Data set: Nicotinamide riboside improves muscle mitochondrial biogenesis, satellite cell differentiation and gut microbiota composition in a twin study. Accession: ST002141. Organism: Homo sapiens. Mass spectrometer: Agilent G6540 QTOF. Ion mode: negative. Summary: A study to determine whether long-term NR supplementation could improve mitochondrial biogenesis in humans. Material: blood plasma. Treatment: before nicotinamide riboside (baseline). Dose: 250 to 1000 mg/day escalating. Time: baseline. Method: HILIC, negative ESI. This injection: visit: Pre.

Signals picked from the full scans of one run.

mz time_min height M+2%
206.104 5.00 1.1e3 -
356.996 5.00 1.0e3 -
517.000 5.00 9.6e2 -
493.003 5.00 8.3e2 -
458.993 5.02 1.2e3 -
400.999 5.02 1.1e3 -
388.997 5.02 1.1e3 -
502.997 5.02 1.1e3 -
444.988 5.02 1.1e3 -
572.998 5.02 1.1e3 -
426.988 5.02 1.0e3 -
342.983 5.02 1.0e3 -
546.997 5.02 1.0e3 -
340.995 5.02 1.0e3 -
540.994 5.02 1.0e3 -
378.996 5.02 9.9e2 -
330.984 5.02 9.8e2 -
404.997 5.02 9.7e2 -
631.002 5.02 9.6e2 -
598.998 5.02 9.6e2 -
254.989 5.02 9.4e2 -
621.001 5.02 9.2e2 -
535.001 5.02 9.1e2 -
584.999 5.02 8.9e2 -
364.996 5.02 8.5e2 -
594.989 5.02 8.3e2 -
527.001 5.02 8.3e2 -
490.998 5.03 1.3e3 -
550.992 5.03 9.5e2 -
530.999 5.03 9.4e2 -
320.997 5.03 9.3e2 -
506.988 5.03 9.2e2 -
368.993 5.03 9.1e2 -
354.992 5.03 9.1e2 -
542.993 5.03 9.1e2 -
416.998 5.03 9.0e2 -
619.002 5.03 9.0e2 -
432.999 5.03 8.8e2 -
505.005 5.03 8.6e2 -
424.986 5.03 8.5e2 -
629.001 5.03 8.4e2 -
659.000 5.03 8.3e2 -
288.993 5.04 1.0e3 -
384.935 5.04 9.8e2 -
472.998 5.04 9.6e2 -
336.989 5.04 9.0e2 -
338.999 5.04 8.8e2 -
373.000 5.04 8.2e2 -
316.948 5.05 1.1e3 -
458.987 5.05 1.0e3 -
587.000 5.05 8.9e2 -
697.003 5.06 8.6e2 -
360.997 5.06 8.4e2 -
406.996 5.07 1.1e3 -
474.988 5.07 9.0e2 -
613.002 5.07 8.8e2 -
256.987 5.07 8.4e2 -
318.983 5.08 8.6e2 -
336.994 5.09 1.1e3 -
769.007 5.09 8.6e2 -
338.992 5.11 1.1e3 -
424.993 5.12 9.7e2 -
436.993 5.15 1.1e3 -
348.991 5.15 9.2e2 -
418.994 5.15 9.1e2 -
438.991 5.15 8.4e2 -
487.001 5.16 1.0e3 -
623.000 5.16 9.1e2 -
677.004 5.17 9.6e2 -
679.008 5.17 9.2e2 -
268.990 5.18 1.3e3 -
390.999 5.18 1.3e3 -
468.993 5.18 8.7e2 -
292.989 5.18 8.4e2 -
306.997 5.19 1.3e3 -
418.990 5.19 1.0e3 -
693.003 5.19 8.9e2 -
218.987 5.20 1.2e3 -
694.997 5.20 1.0e3 -
368.990 5.20 1.0e3 -
536.996 5.20 8.6e2 -
341.002 5.21 1.2e3 -
472.999 5.21 1.2e3 -
346.996 5.21 1.1e3 -
494.989 5.21 1.1e3 -
462.995 5.21 1.1e3 -
401.001 5.21 1.0e3 -
554.999 5.21 9.3e2 -
320.998 5.21 9.2e2 -
480.992 5.21 9.0e2 -
102.957 5.21 8.5e2 -
499.001 5.21 8.5e2 -
416.997 5.22 1.2e3 -
488.995 5.22 1.1e3 -
300.993 5.22 9.8e2 -
342.990 5.22 9.2e2 -
242.989 5.22 9.0e2 -
655.003 5.22 8.9e2 -
646.998 5.22 8.8e2 -
433.003 5.22 8.7e2 -
616.997 5.22 8.6e2 -
430.989 5.22 8.5e2 -
314.990 5.23 1.1e3 -
564.997 5.23 1.0e3 -
350.996 5.23 1.0e3 -
298.994 5.23 9.6e2 -
384.995 5.23 9.1e2 -
222.983 5.23 8.6e2 -
520.999 5.23 8.5e2 -
478.999 5.23 8.2e2 -
505.002 5.24 1.1e3 -
634.997 5.24 9.8e2 -
605.000 5.24 9.7e2 -
466.999 5.24 9.4e2 -
546.999 5.24 9.1e2 -
533.001 5.24 9.0e2 -
719.009 5.24 8.9e2 -
278.990 5.24 8.9e2 -
590.993 5.24 8.4e2 -
597.002 5.24 8.2e2 -
180.988 5.25 1.2e3 -
341.000 5.25 1.1e3 -
368.994 5.25 1.1e3 -
254.991 5.25 1.1e3 -
674.993 5.25 9.8e2 -
296.997 5.25 9.8e2 -
404.996 5.25 9.5e2 -
354.994 5.25 9.3e2 -
348.990 5.25 9.1e2 -
612.995 5.25 9.0e2 -
697.005 5.25 8.8e2 -
535.002 5.25 8.8e2 -
528.998 5.25 8.8e2 -
742.997 5.25 8.8e2 -
454.998 5.25 8.6e2 -
721.000 5.25 8.4e2 -
686.997 5.25 8.3e2 -
754.998 5.25 8.3e2 -
218.989 5.26 1.2e3 -
508.992 5.26 1.1e3 -
286.992 5.26 9.9e2 -
544.978 5.26 9.3e2 -
789.013 5.26 8.2e2 -
470.996 5.27 9.8e2 -
514.999 5.27 9.6e2 -
585.001 5.27 8.7e2 -
725.004 5.27 8.4e2 -
600.998 5.27 8.3e2 -
490.994 5.28 1.2e3 -
439.000 5.28 1.1e3 -
304.986 5.28 1.1e3 -
432.994 5.28 1.1e3 -
500.996 5.28 1.1e3 -
458.992 5.28 1.0e3 -
622.995 5.28 9.2e2 -
295.054 5.28 9.0e2 -
410.994 5.28 8.9e2 -
456.990 5.28 8.6e2 -
669.000 5.28 8.5e2 -
291.002 5.28 8.5e2 -
450.996 5.29 1.1e3 -
262.992 5.29 9.7e2 -
567.000 5.29 9.3e2 -
422.999 5.29 9.2e2 -
943.005 5.29 8.3e2 -
403.004 5.30 1.1e3 -
386.997 5.30 1.1e3 -
484.998 5.30 1.0e3 -
530.998 5.30 9.9e2 -
538.994 5.30 9.8e2 -
343.045 5.30 9.0e2 -
550.996 5.30 8.5e2 -
312.990 5.30 8.4e2 -
324.993 5.31 1.3e3 -
426.988 5.31 1.2e3 -
131.035 5.31 1.1e3 -
230.987 5.31 1.1e3 -
418.996 5.31 1.1e3 -
94.995 5.31 1.1e3 -
330.986 5.31 9.6e2 -
569.003 5.31 9.4e2 -
636.993 5.31 9.0e2 -
354.988 5.31 8.9e2 -
476.997 5.31 8.6e2 -
426.992 5.32 1.1e3 -
444.983 5.32 9.4e2 -
536.998 5.32 9.2e2 -
667.004 5.32 9.1e2 -
420.998 5.32 9.1e2 -
558.994 5.32 9.0e2 -
670.994 5.32 8.5e2 -
437.001 5.32 8.5e2 -
556.996 5.32 8.2e2 -
105.019 5.33 1.1e3 -
415.000 5.33 1.1e3 -
350.994 5.33 9.9e2 -
368.109 5.33 9.8e2 -
396.997 5.33 9.6e2 -
300.994 5.33 9.3e2 -
643.005 5.33 8.9e2 -
250.993 5.33 8.9e2 -
492.995 5.33 8.6e2 -
658.999 5.33 8.6e2 -
428.997 5.33 8.2e2 -
630.993 5.34 1.1e3 -
340.996 5.34 1.1e3 -
510.996 5.34 8.8e2 -
71.014 5.35 1.1e3 -
468.997 5.35 1.1e3 -
602.999 5.35 1.1e3 -
482.996 5.35 9.5e2 -
434.995 5.35 9.3e2 -
362.998 5.35 8.7e2 -
382.998 5.35 8.4e2 -
400.993 5.36 1.2e3 -
423.003 5.36 1.1e3 -
334.991 5.36 9.7e2 -
583.000 5.36 9.4e2 -
462.988 5.36 8.8e2 -
619.001 5.36 8.8e2 -
348.998 5.36 8.7e2 -
304.997 5.36 8.3e2 -
396.991 5.37 1.2e3 -
432.994 5.37 1.1e3 -
424.992 5.37 9.4e2 -
370.999 5.37 9.4e2 -
599.001 5.37 9.2e2 -
455.006 5.37 9.1e2 -
384.994 5.37 9.1e2 -
579.002 5.37 8.6e2 -
208.985 5.37 8.5e2 -
118.992 5.37 8.3e2 -
350.998 5.38 1.0e3 -
366.999 5.38 1.0e3 -
388.997 5.38 9.7e2 -
570.998 5.38 9.2e2 -
681.001 5.38 8.4e2 -
373.002 5.39 9.7e2 -
482.992 5.39 9.5e2 -
456.995 5.39 8.8e2 -
190.994 5.39 8.7e2 -
338.998 5.39 8.7e2 -
498.998 5.39 8.6e2 -
342.988 5.39 8.4e2 -
292.987 5.41 1.3e3 -
259.001 5.41 1.2e3 -
470.991 5.41 9.9e2 -
418.990 5.41 9.5e2 -
749.002 5.41 8.9e2 -
206.990 5.41 8.2e2 -
394.989 5.42 1.1e3 -
1033.989 5.42 1.0e3 -
682.997 5.42 9.9e2 -
262.994 5.42 9.7e2 -
677.000 5.42 9.6e2 -
312.994 5.42 8.9e2 -
522.998 5.43 1.1e3 -
176.998 5.43 9.6e2 -
452.990 5.43 9.2e2 -
551.003 5.43 8.4e2 -
430.995 5.43 8.3e2 -
464.996 5.44 1.1e3 -
644.997 5.44 1.1e3 -
490.996 5.44 1.1e3 -
628.997 5.44 1.1e3 -
149.046 5.44 1.0e3 -
535.002 5.44 9.7e2 -
593.001 5.44 9.2e2 -
254.989 5.44 8.9e2 -
474.993 5.44 8.8e2 -
370.992 5.45 1.1e3 -
304.989 5.45 1.1e3 -
544.973 5.45 1.1e3 -
633.001 5.45 1.0e3 -
316.988 5.45 9.4e2 -
552.996 5.45 8.8e2 -
420.998 5.45 8.6e2 -
651.000 5.45 8.4e2 -
458.995 5.46 9.8e2 -
520.991 5.46 8.7e2 -
563.001 5.46 8.5e2 -
348.992 5.47 9.4e2 -
454.995 5.47 9.1e2 -
625.009 5.48 8.3e2 -
466.997 5.49 9.1e2 -
584.999 5.50 9.3e2 -
506.993 5.50 8.8e2 -
341.003 5.50 8.4e2 -
565.001 5.51 1.1e3 -
191.995 5.51 1.1e3 -
406.990 5.51 9.8e2 -
259.983 5.51 9.5e2 -
432.996 5.51 8.6e2 -
382.998 5.52 1.0e3 -
338.994 5.52 9.2e2 -
403.001 5.53 1.0e3 -
364.992 5.53 8.3e2 -
236.980 5.55 8.7e2 -
669.001 5.56 8.7e2 -
573.001 5.57 9.5e2 -
294.983 5.59 1.1e3 -
450.988 5.60 1.0e3 -
520.911 5.63 1.1e3 -
422.999 5.65 9.6e2 -
652.998 5.65 9.1e2 -
566.992 5.66 8.8e2 -
505.005 5.67 9.7e2 -
555.005 5.67 8.7e2 -
318.983 5.69 1.0e3 -
346.994 5.69 8.7e2 -
348.994 5.69 8.2e2 -
408.992 5.70 1.2e3 -
322.995 5.71 9.2e2 -
813.000 5.71 9.1e2 -
259.003 5.71 9.0e2 -
547.001 5.71 8.9e2 -
542.995 5.71 8.8e2 -
649.001 5.71 8.4e2 -
647.004 5.71 8.3e2 -
434.995 5.72 9.6e2 -
498.997 5.72 8.6e2 -
368.992 5.72 8.2e2 -
198.050 5.73 8.6e2 -
386.996 5.73 8.5e2 -
711.003 5.74 8.2e2 -
524.995 5.75 9.4e2 -
314.991 5.75 9.2e2 -
574.997 5.75 8.5e2 -
452.994 5.75 8.5e2 -
545.007 5.76 1.1e3 -
280.987 5.76 8.9e2 -
402.997 5.76 8.9e2 -
304.993 5.76 8.7e2 -
490.996 5.78 1.3e3 -
512.996 5.78 9.5e2 -
486.997 5.78 9.5e2 -
332.999 5.78 9.4e2 -
298.992 5.78 9.3e2 -
406.996 5.78 9.3e2 -
536.997 5.78 9.2e2 -
342.992 5.78 8.7e2 -
578.995 5.78 8.3e2 -
356.993 5.79 1.2e3 -
422.995 5.79 1.1e3 -
538.996 5.79 1.0e3 -
496.994 5.79 9.0e2 -
530.997 5.79 8.8e2 -
599.006 5.79 8.7e2 -
633.003 5.79 8.5e2 -
296.995 5.79 8.3e2 -
350.992 5.80 1.3e3 -
230.987 5.80 1.1e3 -
514.999 5.80 1.0e3 -
493.001 5.80 9.7e2 -
597.004 5.80 9.5e2 -
567.001 5.80 9.4e2 -
423.004 5.80 9.4e2 -
412.994 5.80 9.2e2 -
587.006 5.80 8.6e2 -
186.104 5.80 8.4e2 -
540.996 5.80 8.4e2 -
604.998 5.80 8.4e2 -
432.991 5.80 8.3e2 -
434.996 5.81 9.6e2 -
451.001 5.81 8.6e2 -
400.994 5.81 8.4e2 -
458.993 5.82 1.0e3 -
655.001 5.82 8.6e2 -
544.993 5.82 8.3e2 -
228.991 5.82 8.3e2 -
550.998 5.83 1.0e3 -
420.998 5.83 8.9e2 -
679.000 5.83 8.5e2 -
416.996 5.83 8.4e2 -
464.999 5.84 8.5e2 -
396.989 5.84 8.2e2 -
135.030 5.86 8.2e2 -
318.989 5.87 1.1e3 -
598.999 5.87 1.0e3 -
226.992 5.87 9.3e2 -
552.999 5.87 8.9e2 -
342.983 5.90 9.5e2 -
530.987 5.90 8.5e2 -
667.001 5.90 8.4e2 -
428.997 5.90 8.3e2 -
424.993 5.90 8.2e2 -
440.996 5.91 1.0e3 -
374.992 5.91 9.4e2 -
386.987 5.91 8.6e2 -
368.992 5.92 9.2e2 -
737.004 5.92 8.6e2 -
452.999 5.93 9.9e2 -
448.995 5.93 9.6e2 -
334.994 5.93 9.4e2 -
619.003 5.93 9.3e2 -
130.993 5.93 9.3e2 -
829.008 5.93 8.8e2 -
683.001 5.93 8.7e2 -
648.999 5.94 8.9e2 -
555.001 5.94 8.8e2 -
